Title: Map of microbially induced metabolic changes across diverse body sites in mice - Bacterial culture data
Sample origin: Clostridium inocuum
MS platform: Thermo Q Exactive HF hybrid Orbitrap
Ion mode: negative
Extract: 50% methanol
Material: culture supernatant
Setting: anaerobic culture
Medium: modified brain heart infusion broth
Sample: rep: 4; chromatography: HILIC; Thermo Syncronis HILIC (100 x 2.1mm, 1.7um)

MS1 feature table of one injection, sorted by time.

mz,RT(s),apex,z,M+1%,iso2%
96.960,282,3.7e4,-,-,-
189.039,282,3.6e4,-,-,-
127.649,282,3.4e4,-,-,-
186.933,282,1.9e4,-,-,-
321.988,282,1.8e4,-,-,-
82.954,282,1.8e4,-,-,-
169.958,282,1.7e4,-,-,-
133.014,282,1.6e4,-,-,-
172.041,282,1.6e4,-,-,-
348.969,282,1.6e4,-,-,-
59.996,282,1.5e4,-,-,-
375.991,282,1.4e4,-,-,-
342.165,282,1.4e4,-,-,-
100.040,283,7.6e4,-,-,-
128.417,283,2.5e4,-,-,-
121.971,283,1.4e4,-,-,-
128.025,283,9.4e4,1,10,19
85.999,283,4.3e4,-,-,-
201.039,283,4.0e4,-,-,-
287.123,283,3.5e4,-,-,-
127.654,283,2.6e4,-,-,-
265.146,283,2.3e4,-,-,-
257.000,283,1.8e4,-,-,-
249.077,283,1.7e4,-,-,-
356.144,283,1.4e4,-,-,-
124.987,283,1.4e4,-,-,-
62.985,283,1.2e4,-,-,-
226.765,283,1.1e4,-,-,-
129.935,283,1.1e4,-,-,-
293.141,284,7.9e4,-,-,-
318.736,284,7.7e4,-,-,-
71.013,284,6.4e4,-,-,-
441.041,284,5.5e4,-,-,-
127.648,284,5.2e4,-,-,-
442.038,284,5.2e4,-,-,-
375.129,284,4.8e4,-,-,-
128.423,284,4.8e4,-,-,-
227.936,284,3.5e4,-,-,-
307.059,284,3.3e4,-,-,-
174.040,284,3.3e4,-,-,-
364.036,284,3.0e4,-,-,-
171.077,284,2.6e4,-,-,-
280.055,284,2.6e4,-,-,-
226.800,284,2.6e4,-,-,-
329.041,284,2.6e4,-,-,-
332.960,284,2.3e4,-,-,-
214.071,284,2.1e4,-,-,-
284.976,284,2.1e4,-,-,-
355.094,284,1.9e4,-,-,-
266.967,284,1.7e4,-,-,-
439.041,284,1.5e4,-,-,-
317.868,284,1.4e4,-,-,-
310.996,284,7.2e4,-,-,-
213.123,284,6.5e4,1,19,-
265.110,284,5.0e4,-,-,-
312.996,284,4.9e4,-,-,-
260.112,284,4.4e4,-,-,-
124.991,284,2.7e4,-,-,-
591.061,284,2.4e4,-,-,-
118.926,284,2.3e4,-,-,-
249.054,284,2.2e4,-,-,-
88.988,284,1.9e4,-,-,-
317.116,284,1.7e4,-,-,-
226.952,284,1.6e4,-,-,-
176.997,284,1.5e4,-,-,-
269.939,284,1.4e4,-,-,-
359.001,284,1.3e4,-,-,-
356.994,284,1.1e4,-,-,-
309.988,284,9.7e3,-,-,-
176.874,284,9.6e3,-,-,-
188.941,285,2.7e4,-,-,-
415.136,285,2.7e4,-,-,-
227.066,285,2.6e4,-,-,-
61.979,285,2.5e4,-,-,-
390.868,285,2.2e4,-,-,-
340.077,285,2.0e4,-,-,-
428.105,285,1.8e4,-,-,-
188.055,285,1.7e4,-,-,-
413.023,285,1.7e4,-,-,-
358.124,285,1.7e4,-,-,-
286.880,285,1.5e4,-,-,-
182.009,285,1.4e4,-,-,-
356.108,285,1.4e4,-,-,-
138.019,285,1.4e4,-,-,-
201.967,285,1.3e4,-,-,-
462.019,285,1.3e4,-,-,-
128.045,285,6.5e4,-,-,-
351.999,285,2.3e4,-,-,-
257.982,285,1.8e4,-,-,-
233.935,285,1.7e4,-,-,-
240.967,285,1.5e4,-,-,-
191.972,285,1.3e4,-,-,-
228.797,285,1.3e4,-,-,-
380.712,285,1.0e4,-,-,-
315.118,285,9.7e3,-,-,-
137.966,285,9.6e3,-,-,-
128.423,286,2.3e4,-,-,-
261.958,286,2.1e4,-,-,-
130.050,286,1.3e4,-,-,-
151.020,286,1.1e4,-,-,-
128.027,287,5.1e4,-,-,-
61.997,287,3.2e4,-,-,-
187.990,287,2.9e4,-,-,-
217.930,287,1.7e4,-,-,-
113.926,287,1.5e4,-,-,-
359.144,287,1.4e4,-,-,-
199.108,287,1.4e4,-,-,-
275.964,287,1.1e4,-,-,-
345.111,287,9.7e3,-,-,-
263.935,287,9.6e3,-,-,-
425.239,287,9.5e4,1,19,-
235.032,287,7.4e4,-,-,-
135.044,287,3.4e4,-,-,-
197.042,287,2.9e4,-,-,-
245.113,287,2.2e4,-,-,-
311.881,287,2.1e4,-,-,-
336.949,287,1.7e4,-,-,-
552.196,287,1.3e4,-,-,-
233.971,287,1.3e4,-,-,-
288.088,287,1.2e4,-,-,-
94.004,287,1.0e4,-,-,-
227.103,288,4.8e4,-,-,-
225.965,288,2.9e4,-,-,-
180.878,288,2.8e4,-,-,-
169.025,288,2.6e4,-,-,-
314.098,288,2.3e4,-,-,-
373.123,288,2.2e4,-,-,-
155.865,288,1.3e4,-,-,-
289.878,288,1.2e4,-,-,-
172.954,288,9.5e3,-,-,-
110.975,288,6.8e4,-,-,-
185.056,288,6.2e4,-,-,-
128.046,288,3.9e4,-,-,-
137.022,288,2.3e4,-,-,-
386.056,288,1.7e4,-,-,-
467.212,288,1.4e4,-,-,-
381.084,288,1.3e4,-,-,-
272.956,288,1.2e4,-,-,-
400.159,288,1.2e4,-,-,-
245.946,288,1.1e4,-,-,-
229.915,288,9.6e3,-,-,-
256.118,290,7.3e4,-,-,-
338.170,290,5.2e4,1,17,-
243.134,290,1.4e4,-,-,-
357.140,290,1.1e4,-,-,-
201.905,290,1.0e4,-,-,-
197.025,290,3.7e4,1,16,-
144.991,290,2.1e4,-,-,-
312.975,290,1.7e4,-,-,-
224.826,291,4.6e4,-,-,-
161.913,291,2.1e4,-,-,-
127.648,291,1.3e4,-,-,-
119.946,291,1.3e4,-,-,-
401.027,291,1.1e4,-,-,-
307.944,291,1.1e4,-,-,-
291.876,291,9.5e3,-,-,-
347.093,292,9.1e4,1,11,7
222.829,292,4.9e4,-,-,-
246.846,292,4.9e4,-,-,-
130.014,292,4.2e4,-,-,-
222.810,292,2.5e4,-,-,-
290.954,292,2.4e4,-,-,-
129.975,292,2.3e4,-,-,-
248.920,292,2.0e4,-,-,-
228.098,292,1.7e4,-,-,-
328.150,292,1.4e4,-,-,-
244.949,292,1.3e4,-,-,-
280.925,292,1.3e4,-,-,-
293.113,292,1.0e4,-,-,-
101.980,292,3.8e4,-,-,-
271.985,292,2.4e4,-,-,-
387.139,292,2.3e4,-,-,-
264.009,292,1.7e4,-,-,-
308.076,292,1.5e4,-,-,-
278.069,292,1.5e4,-,-,-
273.985,292,1.4e4,-,-,-
226.823,292,1.2e4,-,-,-
163.928,292,1.1e4,-,-,-
218.816,293,9.0e4,-,-,-
220.813,293,8.5e4,-,-,-
201.801,293,8.0e4,-,-,-
244.849,293,5.0e4,-,-,-
211.996,293,5.0e4,-,-,-
193.814,293,4.4e4,-,-,-
369.114,293,3.7e4,-,-,-
184.072,293,2.8e4,-,-,-
207.917,293,2.4e4,-,-,-
174.001,293,1.9e4,-,-,-
248.843,293,1.5e4,-,-,-
267.855,293,1.5e4,-,-,-
213.888,293,1.4e4,-,-,-
256.022,293,1.3e4,-,-,-
289.742,293,1.2e4,-,-,-
278.061,293,1.2e4,-,-,-
68.995,293,1.1e4,-,-,-
287.745,293,1.0e4,-,-,-
185.970,293,1.0e4,-,-,-
229.959,294,3.7e4,-,-,-
222.810,294,2.3e4,-,-,-
366.090,294,2.1e4,-,-,-
332.112,294,1.5e4,-,-,-
241.822,294,1.1e4,-,-,-
344.108,294,5.7e4,-,-,-
185.948,294,2.4e4,-,-,-
172.042,294,1.0e4,-,-,-
300.043,294,9.4e3,-,-,-
160.007,295,2.4e4,-,-,-
300.082,295,1.8e4,-,-,-
98.024,296,4.3e4,-,-,-
187.071,296,2.7e4,-,-,-
283.053,296,2.7e4,-,-,-
197.056,296,2.5e4,-,-,-
127.051,296,1.9e4,-,-,-
175.957,296,1.2e4,-,-,-
372.139,296,9.5e3,-,-,-
128.062,296,5.5e4,-,-,-
146.012,296,1.3e4,-,-,-
285.144,296,1.3e4,-,-,-
322.064,296,1.2e4,-,-,-
305.068,297,6.3e4,1,11,-
125.046,297,2.8e4,-,-,-
239.027,297,1.1e4,-,-,-
70.029,297,1.0e4,-,-,-
313.043,297,9.5e3,-,-,-
231.022,298,4.0e4,-,-,-
271.129,298,3.3e4,-,-,-
253.043,298,2.2e4,-,-,-
194.043,298,1.4e4,-,-,-
340.150,298,1.2e4,-,-,-
362.119,298,1.1e4,-,-,-
246.097,298,9.7e3,-,-,-
297.069,298,9.0e4,1,14,-
244.062,298,6.9e4,1,8,-
300.988,298,5.3e4,1,10,-
104.035,298,5.3e4,-,-,-
142.050,298,4.7e4,-,-,-
431.150,298,4.0e4,1,11,-
272.906,298,3.9e4,-,-,-
84.045,298,2.9e4,-,-,-
345.129,298,2.5e4,-,-,-
293.098,298,2.3e4,-,-,-
374.129,298,2.0e4,-,-,-
243.066,298,1.6e4,-,-,-
317.134,298,1.5e4,-,-,-
331.113,298,1.3e4,-,-,-
117.030,298,1.2e4,-,-,-
329.006,298,1.1e4,-,-,-
206.000,298,1.1e4,-,-,-
209.040,298,1.0e4,-,-,-
235.941,298,9.5e3,-,-,-
230.006,298,9.4e3,-,-,-
245.969,299,7.6e4,1,6,23
270.909,299,6.8e4,-,-,-
315.079,299,4.2e4,-,-,-
168.027,299,4.1e4,-,-,-
308.883,299,2.6e4,-,-,-
286.972,299,1.7e4,-,-,-
147.042,299,1.4e4,-,-,-
228.967,299,1.3e4,-,-,-
301.083,299,9.5e3,-,-,-
275.087,300,2.5e4,-,-,-
231.061,300,1.4e4,-,-,-
258.058,300,3.3e4,-,-,-
456.179,300,3.3e4,1,21,-
306.886,300,2.2e4,-,-,-
159.869,300,1.7e4,-,-,-
232.081,300,9.9e3,-,-,-
373.123,301,8.5e4,-,-,-
241.082,301,6.3e4,1,11,-
132.030,301,5.0e4,-,-,-
319.095,301,3.2e4,-,-,-
204.003,301,2.9e4,-,-,-
185.948,301,2.7e4,1,21,-
226.082,301,1.4e4,-,-,-
168.066,301,1.1e4,-,-,-
249.965,301,9.6e3,-,-,-
223.071,302,5.9e4,1,13,-
180.066,302,4.1e4,1,15,-
89.040,302,3.1e4,-,-,-
246.061,303,4.6e4,-,-,-
118.924,303,2.2e4,-,-,-
336.118,303,8.5e4,1,16,-
159.869,303,2.8e4,-,-,-
326.090,303,2.0e4,-,-,-
89.008,303,2.0e4,-,-,-
419.155,303,1.9e4,-,-,-
375.129,303,1.6e4,-,-,-
242.102,303,1.6e4,-,-,-
380.144,303,1.3e4,-,-,-
353.108,303,1.3e4,-,-,-
230.012,304,1.3e4,-,-,-
108.935,305,1.8e4,-,-,-
201.039,305,1.4e4,-,-,-
187.024,306,5.3e4,-,-,-
89.008,306,3.0e4,-,-,-
381.084,306,1.7e4,-,-,-
375.139,306,1.0e4,-,-,-
184.072,307,9.4e4,1,7,-
228.098,307,7.9e4,1,11,-
174.040,307,3.6e4,-,-,-
185.949,307,2.9e4,-,-,-
455.213,307,2.2e4,1,23,-
230.066,307,2.0e4,-,-,-
322.935,307,1.3e4,-,-,-
278.827,307,1.2e4,-,-,-
434.144,307,1.0e4,-,-,-
126.067,307,1.0e4,-,-,-
328.186,307,9.5e3,-,-,-
188.948,308,9.4e4,-,-,-
128.061,308,2.0e4,-,-,-
220.027,308,1.8e4,-,-,-
112.040,308,1.3e4,-,-,-
255.821,309,6.8e4,-,-,-
159.029,309,6.3e4,-,-,-
257.818,309,6.3e4,-,-,-
275.102,309,4.8e4,1,13,-
218.066,309,4.7e4,-,-,-
169.833,309,3.7e4,-,-,-
259.815,309,2.1e4,-,-,-
324.155,309,1.9e4,-,-,-
171.831,309,1.6e4,-,-,-
324.932,309,1.3e4,-,-,-
171.830,309,1.1e4,-,-,-
186.040,309,9.8e3,-,-,-
89.040,310,2.9e4,-,-,-
153.000,310,9.7e3,-,-,-
562.247,311,2.9e4,1,27,-
530.236,311,1.2e4,-,-,-
243.134,311,1.1e4,-,-,-
495.257,311,1.1e4,-,-,-
339.064,311,1.0e4,-,-,-
167.836,312,4.1e4,-,-,-
200.055,312,3.6e4,-,-,-
259.074,312,2.4e4,-,-,-
257.113,312,2.2e4,-,-,-
290.102,312,2.1e4,-,-,-
169.834,312,1.6e4,-,-,-
351.092,312,1.4e4,-,-,-
134.865,312,8.4e4,-,-,-
192.944,312,1.5e4,-,-,-
284.124,313,2.7e4,1,14,-
157.061,314,4.7e4,-,-,-
455.213,314,1.8e4,1,23,-
136.862,315,5.3e4,-,-,-
102.933,315,2.2e4,-,-,-
128.008,315,1.4e4,-,-,-
182.056,315,1.3e4,-,-,-
262.038,315,1.9e4,-,-,-
185.027,315,1.2e4,-,-,-
260.091,315,1.0e4,-,-,-
272.124,315,9.9e3,-,-,-
310.064,317,2.6e4,-,-,-
129.019,318,8.9e4,-,-,-
231.097,318,7.3e4,1,10,-
222.043,318,4.1e4,-,-,-
85.029,318,3.1e4,-,-,-
111.008,318,1.7e4,-,-,-
278.069,318,1.4e4,-,-,-
310.118,318,1.1e4,-,-,-
176.056,318,5.0e4,-,-,-
89.008,318,2.6e4,-,-,-
164.835,318,2.5e4,-,-,-
227.048,318,1.2e4,-,-,-
196.921,318,9.9e3,-,-,-
192.033,318,9.6e3,-,-,-
225.060,319,4.6e4,-,-,-
92.929,319,3.1e4,-,-,-
187.860,319,1.4e4,-,-,-
143.034,319,1.0e4,-,-,-
183.029,319,9.9e3,-,-,-
179.055,320,7.7e4,1,5,-
226.035,320,2.8e4,-,-,-
215.032,320,2.1e4,-,-,-
356.145,320,1.7e4,-,-,-
101.024,320,1.7e4,-,-,-
263.102,320,1.4e4,-,-,-
269.086,320,1.3e4,-,-,-
146.959,320,1.1e4,-,-,-
254.066,321,2.8e4,-,-,-
164.057,321,3.1e4,-,-,-
356.254,321,3.0e4,-,-,-
113.024,321,1.3e4,-,-,-
262.910,322,1.1e4,-,-,-
104.928,322,1.1e4,-,-,-
625.300,323,3.1e4,1,31,-
185.949,323,2.7e4,-,-,-
277.081,323,1.0e4,-,-,-
194.923,324,8.1e4,-,-,-
148.918,324,7.6e4,-,-,-
190.949,324,4.5e4,-,-,-
135.026,324,1.6e4,-,-,-
264.071,324,1.4e4,-,-,-
157.013,324,1.1e4,-,-,-
227.066,324,1.0e4,-,-,-
90.933,324,9.0e4,-,-,-
273.108,324,7.9e4,1,13,-
89.009,324,2.6e4,-,-,-
217.082,324,2.1e4,-,-,-
110.035,324,1.3e4,-,-,-
239.139,324,1.1e4,-,-,-
